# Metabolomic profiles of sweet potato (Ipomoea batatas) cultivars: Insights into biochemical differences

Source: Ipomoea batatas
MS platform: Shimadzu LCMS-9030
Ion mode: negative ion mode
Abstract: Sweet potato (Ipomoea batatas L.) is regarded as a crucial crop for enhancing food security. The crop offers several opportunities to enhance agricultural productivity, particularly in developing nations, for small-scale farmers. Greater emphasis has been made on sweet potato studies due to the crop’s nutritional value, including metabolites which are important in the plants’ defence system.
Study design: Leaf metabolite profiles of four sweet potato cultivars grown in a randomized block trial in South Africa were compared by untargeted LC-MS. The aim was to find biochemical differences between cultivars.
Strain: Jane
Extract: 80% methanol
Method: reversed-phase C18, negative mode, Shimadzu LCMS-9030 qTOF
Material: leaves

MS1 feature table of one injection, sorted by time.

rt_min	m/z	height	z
0.56	470.7636	1.3e3	-
0.56	370.8156	1.1e3	-
0.56	319.0538	9.6e2	-
0.57	380.8440	1.7e3	-
0.57	212.9208	1.2e3	-
0.57	545.1141	3.0e3	1
0.57	453.1199	1.4e3	-
0.58	220.0826	3.4e3	-
0.58	118.9301	1.3e3	-
0.58	143.0348	1.1e3	-
0.58	628.9711	1.1e3	-
0.58	191.1367	1.1e3	-
0.58	181.0693	1.0e3	-
0.58	131.0456	9.4e2	-
0.58	415.1462	3.6e3	-
0.58	146.0455	2.4e3	-
0.58	555.0386	1.5e3	-
0.58	119.0346	1.3e3	-
0.58	268.9830	1.3e3	-
0.59	299.0984	2.5e3	-
0.59	535.0836	1.5e3	-
0.59	253.0929	1.4e3	-
0.59	425.0723	1.3e3	-
0.59	113.0240	1.3e3	-
0.59	334.0561	1.1e3	-
0.59	264.9886	2.1e3	1
0.59	545.0101	1.3e3	-
0.59	284.0985	1.0e3	-
0.60	446.1527	2.2e3	-
0.60	473.1631	1.7e3	-
0.60	617.1331	1.2e3	-
0.60	611.1002	1.1e3	-
0.60	451.0182	1.7e3	-
0.60	335.0397	1.5e3	-
0.60	276.0330	1.3e3	-
0.60	453.0164	1.2e3	-
0.60	537.0658	1.1e3	-
0.60	447.1368	3.6e3	-
0.60	401.1311	3.3e3	-
0.60	486.2208	3.3e3	1
0.60	217.0301	3.3e3	-
0.60	395.0605	2.1e3	-
0.60	367.1055	2.0e3	-
0.60	149.0452	1.9e3	-
0.60	431.1411	1.5e3	-
0.60	437.0720	1.3e3	-
0.60	105.0187	1.1e3	-
0.61	415.0417	3.6e3	-
0.61	607.1062	2.0e3	-
0.61	242.0518	1.8e3	-
0.61	491.1614	1.5e3	-
0.61	609.1048	1.1e3	-
0.61	477.1454	1.1e3	-
0.61	266.9864	9.5e2	-
0.61	291.0492	2.0e3	-
0.61	488.1631	1.7e3	-
0.61	191.3495	1.5e3	-
0.61	445.1204	1.5e3	-
0.61	527.0376	1.1e3	-
0.61	527.2640	1.1e3	-
0.62	267.0724	2.0e3	-
0.62	587.0206	1.1e3	-
0.62	478.1422	3.2e3	-
0.62	195.0507	3.1e3	-
0.62	601.0717	1.6e3	-
0.62	536.1818	1.4e3	-
0.62	191.3827	1.3e3	-
0.62	533.4102	1.1e3	-
0.62	326.9818	1.8e3	-
0.62	436.1218	1.1e3	-
0.62	415.0075	9.7e2	-
0.63	180.0593	1.5e3	-
0.63	337.0775	1.4e3	-
0.63	277.0335	1.0e3	-
0.63	507.1572	2.6e3	-
0.63	549.1683	1.9e3	-
0.64	645.0257	1.2e3	-
0.64	191.6204	9.4e2	-
0.64	601.1763	2.3e3	-
0.64	437.1118	1.7e3	-
0.64	173.0456	1.2e3	-
0.64	377.1838	1.1e3	-
0.64	609.1919	1.0e3	-
0.64	237.0614	1.7e3	-
0.64	436.1261	1.2e3	-
0.64	377.2072	1.1e3	-
0.65	571.0930	2.9e3	-
0.65	575.0120	9.7e2	-
0.65	405.0590	9.6e2	-
0.65	379.1064	3.1e3	-
0.65	303.0489	2.3e3	-
0.65	254.0517	1.8e3	-
0.65	721.0429	1.1e3	-
0.65	226.9964	1.6e3	-
0.65	663.0682	1.4e3	-
0.65	533.1383	1.2e3	-
0.65	589.0275	1.1e3	-
0.66	245.0429	2.5e3	-
0.66	390.1101	2.4e3	-
0.66	186.0256	1.7e3	-
